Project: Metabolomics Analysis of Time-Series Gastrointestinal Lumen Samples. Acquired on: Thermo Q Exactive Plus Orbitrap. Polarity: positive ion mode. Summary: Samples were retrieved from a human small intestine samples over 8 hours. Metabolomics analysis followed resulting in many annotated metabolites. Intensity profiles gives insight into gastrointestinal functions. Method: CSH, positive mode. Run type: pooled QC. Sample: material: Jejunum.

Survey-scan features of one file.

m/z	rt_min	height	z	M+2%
214.0678	3.04	1.8e5	-	-
196.1621	3.04	1.7e5	-	-
193.1595	3.05	9.8e5	1	-
209.1546	3.05	8.4e5	-	-
211.1703	3.05	8.1e5	1	-
266.1736	3.05	6.9e5	-	-
175.1488	3.05	6.8e5	1	-
208.1705	3.05	6.1e5	-	-
181.1594	3.05	5.4e5	-	-
173.1332	3.05	4.8e5	-	-
163.1487	3.05	4.6e5	-	-
221.1757	3.05	4.5e5	-	-
191.1436	3.05	4.1e5	-	-
565.2296	3.05	3.0e5	-	-
220.1680	3.05	2.6e5	-	-
294.1688	3.05	2.3e5	-	-
686.5437	3.05	2.1e5	-	-
245.1755	3.05	1.9e5	-	-
368.3161	3.05	1.8e5	-	-
227.1649	3.05	1.7e5	-	-
214.0351	3.06	5.8e5	-	-
227.2125	3.06	4.8e5	-	-
497.2415	3.06	4.0e5	1	-
214.1438	3.06	3.1e5	-	-
350.2553	3.06	2.8e5	-	-
503.2590	3.06	2.8e5	-	-
328.3221	3.06	2.1e5	-	-
222.1841	3.06	2.0e5	-	-
752.6041	3.06	1.7e5	-	-
210.1859	3.06	1.7e5	-	-
214.1165	3.06	1.4e5	-	-
429.2538	3.07	3.7e5	-	-
642.5173	3.07	2.3e5	1	-
196.1802	3.07	1.6e5	-	-
415.2622	3.07	1.4e5	-	-
740.5488	3.07	9.3e5	-	-
253.2536	3.07	8.8e5	1	-
383.2571	3.07	7.7e5	1	-
140.0687	3.07	7.0e5	-	-
236.1685	3.07	5.4e5	-	-
773.5481	3.07	4.5e5	1	-
496.3413	3.07	3.2e5	1	-
1085.8417	3.07	2.9e5	1	-
271.2642	3.07	2.6e5	-	-
798.7023	3.07	2.1e5	-	-
524.3733	3.07	2.0e5	-	-
735.5365	3.07	1.9e5	-	-
552.4047	3.08	9.7e5	1	-
784.6870	3.08	3.2e5	1	-
855.5790	3.08	2.7e5	-	-
369.3524	3.08	2.6e5	-	-
214.0713	3.08	2.3e5	-	-
390.3592	3.08	1.9e5	-	-
598.4909	3.09	3.5e5	1	-
511.2847	3.09	2.3e5	-	-
332.2961	3.09	2.0e5	-	-
336.2521	3.09	1.8e5	-	-
196.1599	3.09	1.5e5	-	-
534.3608	3.09	1.4e5	-	-
343.3332	3.10	2.6e5	-	-
341.3177	3.10	1.9e5	-	-
465.3206	3.10	1.4e5	-	-
451.3046	3.10	4.1e5	1	-
554.4646	3.10	3.9e5	1	-
474.3809	3.10	3.5e5	1	-
430.3332	3.10	2.7e5	-	-
533.2821	3.11	4.4e5	1	-
242.1218	3.11	1.9e5	-	-
283.2756	3.11	1.5e5	-	-
446.3494	3.12	4.3e5	-	-
510.4383	3.12	3.6e5	-	-
187.0582	3.12	1.5e5	-	-
139.1235	3.13	7.0e5	-	-
509.3849	3.13	3.8e5	1	-
216.9236	3.13	3.8e5	-	-
196.1806	3.13	2.0e5	-	-
213.2282	3.13	1.6e5	-	-
214.1024	3.13	9.6e5	-	-
395.2783	3.13	4.0e5	-	-
466.4121	3.13	3.9e5	-	-
356.9107	3.13	2.6e5	-	-
424.8983	3.13	1.5e5	-	-
226.9523	3.14	9.9e5	-	-
220.9352	3.14	2.4e5	-	-
420.8866	3.14	1.9e5	-	-
379.2834	3.14	1.6e5	-	-
225.2101	3.14	1.5e5	-	-
362.9277	3.15	3.1e5	-	-
422.3857	3.15	2.8e5	-	-
429.2417	3.15	1.9e5	-	-
294.9401	3.15	1.7e5	-	-
352.8991	3.15	1.6e5	-	-
288.9232	3.16	4.9e5	-	-
430.9153	3.16	2.9e5	-	-
158.9647	3.16	1.9e5	-	-
278.8944	3.16	1.6e5	-	-
139.1235	3.16	6.6e5	-	-
188.0548	3.16	1.9e5	-	-
435.3236	3.16	1.6e5	-	-
385.2363	3.17	1.6e5	-	-
378.3594	3.17	1.5e5	-	-
356.2809	3.18	6.4e5	-	-
249.1857	3.18	6.3e5	-	-
214.9573	3.18	1.5e5	-	-
557.2696	3.19	5.8e5	-	-
519.3728	3.19	4.9e5	-	-
561.4198	3.19	3.5e5	-	-
167.1549	3.19	1.7e5	-	-
236.1685	3.20	6.5e5	-	-
340.3950	3.20	6.1e5	1	-
551.2527	3.20	4.2e5	1	-
526.4121	3.20	2.5e5	-	-
496.2969	3.20	2.2e5	-	-
491.3414	3.20	2.2e5	-	-
447.3489	3.20	2.1e5	-	-
214.0668	3.20	1.7e5	-	-
483.2650	3.20	7.3e5	1	-
465.3011	3.20	6.1e5	1	-
443.3495	3.20	5.9e5	1	-
214.0747	3.20	4.3e5	-	-
693.4997	3.20	2.6e5	-	-
265.2536	3.21	9.2e5	-	-
506.2720	3.21	3.8e5	-	-
881.5700	3.21	2.8e5	-	-
304.1796	3.21	2.3e5	-	-
840.6408	3.22	9.3e5	1	-
214.1477	3.22	7.0e5	-	-
460.3458	3.22	6.8e5	1	-
363.2544	3.22	6.3e5	-	-
844.5996	3.22	5.7e5	-	-
1646.1770	3.22	5.2e5	1	-
214.1061	3.22	4.4e5	-	-
1224.8914	3.22	3.8e5	-	-
142.9967	3.22	3.0e5	-	-
198.1775	3.22	3.0e5	-	-
524.3730	3.22	2.4e5	-	-
472.4020	3.23	3.8e5	-	-
619.2401	3.23	2.7e5	-	-
693.2447	3.23	1.6e5	-	-
811.5725	3.24	3.7e5	1	-
214.1507	3.25	4.6e5	-	-
430.9152	3.25	1.8e5	-	-
158.9647	3.25	1.7e5	-	-
283.2756	3.25	1.6e5	-	-
301.1955	3.25	1.4e5	-	-
226.9523	3.26	9.1e5	-	-
288.9232	3.26	3.7e5	-	-
362.9276	3.26	2.9e5	-	-
341.3177	3.26	1.8e5	-	-
220.9353	3.26	1.5e5	-	-
465.3786	3.26	3.5e5	1	-
216.9235	3.26	3.3e5	-	-
343.3332	3.26	2.9e5	-	-
450.3592	3.26	2.4e5	-	-
336.2909	3.27	8.0e5	1	-
449.2865	3.27	5.3e5	-	-
480.3971	3.27	3.8e5	-	-
787.5906	3.27	3.6e5	-	-
457.1867	3.27	2.6e5	-	-
241.1745	3.27	2.4e5	-	-
525.1741	3.27	2.4e5	-	-
300.1459	3.28	4.2e5	-	-
453.3203	3.28	4.1e5	-	-
549.3783	3.28	2.6e5	-	-
298.2752	3.28	2.1e5	-	-
425.3062	3.28	1.7e5	-	-
580.4230	3.28	1.5e5	-	-
457.3308	3.28	1.5e5	-	-
297.2632	3.28	1.5e5	-	-
214.0326	3.29	6.6e5	-	-
585.3784	3.29	5.1e5	-	-
395.2159	3.29	5.1e5	1	-
336.2521	3.29	3.3e5	1	-
570.4024	3.29	3.2e5	-	-
607.3607	3.29	2.8e5	1	-
294.2440	3.29	2.1e5	-	-
524.3730	3.29	1.8e5	-	-
334.2364	3.29	1.5e5	-	-
265.2539	3.29	1.4e5	-	-
304.2622	3.29	9.5e5	1	-
320.2574	3.29	6.1e5	1	-
282.2803	3.29	5.8e5	1	-
367.2172	3.29	5.8e5	-	-
378.2104	3.29	4.7e5	1	49
367.2833	3.29	4.1e5	-	-
379.2835	3.29	3.6e5	1	-
125.9867	3.29	3.4e5	-	-
655.4884	3.29	3.3e5	1	-
318.2417	3.29	2.6e5	-	-
396.2339	3.29	2.6e5	-	-
782.5034	3.29	2.4e5	-	-
777.5481	3.29	2.3e5	1	-
220.1679	3.29	2.1e5	-	-
390.2809	3.29	1.9e5	-	-
164.9212	3.29	1.7e5	-	-
582.3786	3.29	1.7e5	1	-
503.3725	3.29	1.6e5	-	-
604.3598	3.29	1.6e5	-	-
167.0134	3.29	1.6e5	-	-
196.0954	3.29	1.5e5	-	-
300.2910	3.29	1.4e5	-	-
631.4674	3.30	8.3e5	1	-
357.3377	3.30	5.6e5	-	-
210.1108	3.30	3.9e5	-	-
402.3957	3.30	3.6e5	1	-
218.1523	3.30	3.3e5	-	-
279.3057	3.30	3.2e5	-	-
353.2675	3.30	2.8e5	-	-
625.4508	3.30	2.4e5	-	-
343.2026	3.30	2.3e5	-	-
283.2646	3.30	2.1e5	-	-
760.5208	3.30	2.0e5	1	-
804.4851	3.30	2.0e5	-	-
187.0582	3.30	2.0e5	-	-
687.4212	3.30	1.8e5	-	-
167.0347	3.30	1.7e5	-	-
339.3270	3.30	1.5e5	-	-
352.2475	3.30	1.5e5	-	-
405.1715	3.30	1.4e5	-	-
389.1990	3.31	5.5e5	-	-
407.3148	3.31	4.4e5	-	-
393.2374	3.31	2.7e5	-	-
546.3553	3.31	2.4e5	-	-
121.0289	3.31	2.1e5	-	-
538.4252	3.31	1.5e5	-	-
302.2467	3.31	1.4e5	-	-
673.4566	3.31	1.4e5	-	-
493.3518	3.31	1.4e5	-	-
236.1686	3.32	1.0e6	1	-
489.3146	3.32	9.5e5	-	-
685.5381	3.32	8.5e5	-	-
280.2646	3.32	6.9e5	1	-
721.5612	3.32	6.4e5	1	-
359.3169	3.32	6.1e5	1	-
376.3437	3.32	4.5e5	-	-
511.2972	3.32	4.2e5	-	-
506.3412	3.32	4.0e5	-	-
397.2727	3.32	3.9e5	-	-
518.3237	3.32	3.8e5	1	-
388.3436	3.32	3.1e5	1	-
804.5504	3.32	2.2e5	-	-
391.2561	3.32	2.1e5	-	-
391.3158	3.32	2.0e5	-	-
576.4198	3.32	1.9e5	-	-
614.4111	3.32	1.6e5	-	-
488.3964	3.32	1.5e5	-	-
472.4378	3.32	1.5e5	-	-
769.5773	3.32	8.4e5	-	-
534.3730	3.32	4.7e5	1	-
457.1869	3.32	2.7e5	-	-
298.3120	3.32	2.1e5	-	-
525.1740	3.32	1.7e5	-	-
341.3063	3.32	1.6e5	-	-
259.1485	3.33	7.4e5	-	-
139.1235	3.33	6.7e5	-	-
417.3788	3.34	2.3e5	-	-
341.3177	3.34	1.9e5	-	-
359.3283	3.34	1.4e5	-	-
596.4184	3.35	2.6e5	-	-
214.0809	3.35	1.1e6	-	-
214.1465	3.35	6.8e5	-	-
142.9968	3.35	2.8e5	-	-
439.3531	3.35	1.4e5	-	-
459.4170	3.36	6.4e5	-	-
343.3332	3.36	2.4e5	1	-
196.1621	3.36	1.4e5	-	-
381.3854	3.37	3.8e5	1	-
628.1978	3.37	3.4e5	1	38
256.2282	3.37	2.5e5	-	-
358.3091	3.37	2.1e5	-	-
214.0367	3.38	3.9e5	-	-
196.1806	3.39	1.8e5	-	-
407.3148	3.39	2.2e5	-	-
310.3115	3.39	1.8e5	-	-
218.9207	3.39	1.5e5	-	-
214.0647	3.39	1.4e5	-	-
196.1599	3.39	1.4e5	-	-
198.1967	3.39	1.4e5	-	-
1011.6783	3.39	1.4e5	-	-
151.0971	3.40	2.3e5	-	-
424.8985	3.41	1.4e5	-	-
214.9577	3.42	1.5e5	-	-
502.4120	3.43	3.7e5	-	-
925.5238	3.43	2.3e5	1	-
474.3802	3.43	1.8e5	-	-
540.8915	3.43	1.5e5	-	-
507.3677	3.44	2.7e5	1	-
779.5634	3.44	2.7e5	-	-
350.3068	3.44	2.4e5	-	-
430.9154	3.45	3.2e5	-	-
701.6216	3.45	3.0e5	-	-
142.0043	3.45	3.5e5	-	-
258.0986	3.45	1.5e5	-	-
131.1629	3.46	5.0e5	-	-
214.0364	3.46	3.9e5	-	-
256.2282	3.46	2.9e5	-	-
606.9724	3.46	1.6e5	-	-
501.4644	3.46	1.4e5	-	-
459.4171	3.47	5.6e5	-	-
556.4597	3.47	3.3e5	1	-
409.3307	3.47	2.8e5	-	-
272.2233	3.47	1.7e5	-	-
254.2127	3.47	1.5e5	-	-
533.3834	3.48	7.9e5	1	-
528.4280	3.48	6.1e5	1	-
637.4711	3.48	1.6e5	-	-
214.0324	3.48	6.4e5	-	-
312.2910	3.48	2.7e5	-	-
139.1235	3.50	7.2e5	-	-
209.0816	3.50	3.6e5	-	-
304.1775	3.50	2.0e5	-	-
121.0288	3.51	1.0e6	-	-
449.3389	3.51	8.0e5	-	-
481.2550	3.51	6.3e5	-	-
261.1495	3.51	5.6e5	-	-
819.5200	3.51	4.1e5	1	-
191.0709	3.51	3.7e5	-	-
123.0991	3.51	3.0e5	-	-
200.8831	3.51	2.3e5	-	-
471.2268	3.51	2.2e5	-	-
123.1018	3.51	1.9e5	-	-
458.3489	3.51	6.0e5	-	-
779.5624	3.51	5.4e5	-	-
454.2945	3.51	3.4e5	-	-
549.2428	3.51	3.2e5	-	-
140.9979	3.51	1.6e5	-	-
214.1027	3.52	1.0e6	-	-
214.1503	3.52	5.3e5	-	-
450.3422	3.53	2.1e5	-	-
626.3515	3.53	1.6e5	-	-
783.5780	3.54	7.1e5	-	-
472.4379	3.54	6.3e5	1	-
135.1021	3.54	6.1e5	-	-
444.4066	3.54	3.2e5	-	-
502.4125	3.54	1.6e5	-	-
458.4222	3.54	6.9e5	1	-
394.3032	3.54	5.5e5	-	-
214.0667	3.54	1.6e5	-	-
196.1595	3.55	1.7e5	-	-
447.4327	3.57	4.2e5	1	-
405.3856	3.57	3.2e5	1	-
461.4486	3.57	2.4e5	-	-
441.3357	3.57	1.5e5	-	-
214.1484	3.57	6.3e5	-	-
738.5101	3.57	2.7e5	1	-
658.4448	3.57	2.4e5	-	-
196.1808	3.57	1.6e5	-	-
395.3150	3.58	3.7e5	-	-
490.4275	3.58	1.7e5	1	-
762.5362	3.58	1.4e5	-	-
139.1235	3.59	6.8e5	-	-
580.4358	3.59	1.7e5	-	-
424.8984	3.59	1.6e5	-	-
478.1803	3.59	1.5e5	-	-
430.9155	3.60	3.9e5	-	-
214.1447	3.61	3.8e5	-	-
356.9107	3.61	2.9e5	-	-
448.2401	3.63	3.3e5	-	-
278.8945	3.63	1.8e5	-	-
488.8743	3.63	1.4e5	-	-
472.9038	3.64	2.1e5	-	-
196.1806	3.64	1.6e5	-	-
214.9565	3.64	1.4e5	-	-
534.8745	3.64	1.5e5	-	-
449.3238	3.66	2.5e5	-	-
159.0272	3.67	1.5e5	-	-
252.0467	3.67	1.4e5	-	-
367.3195	3.67	1.4e5	-	-
608.8791	3.67	1.4e5	-	-
987.6935	3.69	1.4e5	1	-
597.4152	3.70	7.2e5	1	-
407.3513	3.70	5.1e5	1	-
430.4270	3.70	4.7e5	1	-
420.8866	3.70	2.4e5	-	-
540.8916	3.70	1.8e5	-	-
466.8869	3.70	1.6e5	-	-
312.3274	3.71	6.9e5	1	-
167.1549	3.71	1.5e5	-	-
781.5790	3.73	6.0e5	1	24
336.2524	3.74	2.5e5	-	-
534.3731	3.74	2.4e5	-	-
210.1108	3.74	2.2e5	-	-
527.1901	3.74	1.6e5	-	-
486.4325	3.74	1.5e5	-	-
393.2916	3.75	9.6e5	-	-
504.3621	3.75	9.3e5	1	-
546.4093	3.75	9.1e5	1	-
140.0687	3.75	6.4e5	-	-
321.3163	3.75	6.0e5	1	-
489.3149	3.75	4.1e5	-	-
590.4354	3.75	3.0e5	-	-
441.3748	3.75	2.7e5	-	-
576.4201	3.75	2.4e5	-	-
506.3416	3.75	2.1e5	-	-
459.2026	3.75	2.0e5	-	-
391.2561	3.75	2.0e5	-	-
218.9206	3.75	1.8e5	-	-
258.0986	3.75	1.8e5	-	-
298.2753	3.75	1.7e5	-	-
294.2441	3.75	1.6e5	-	-
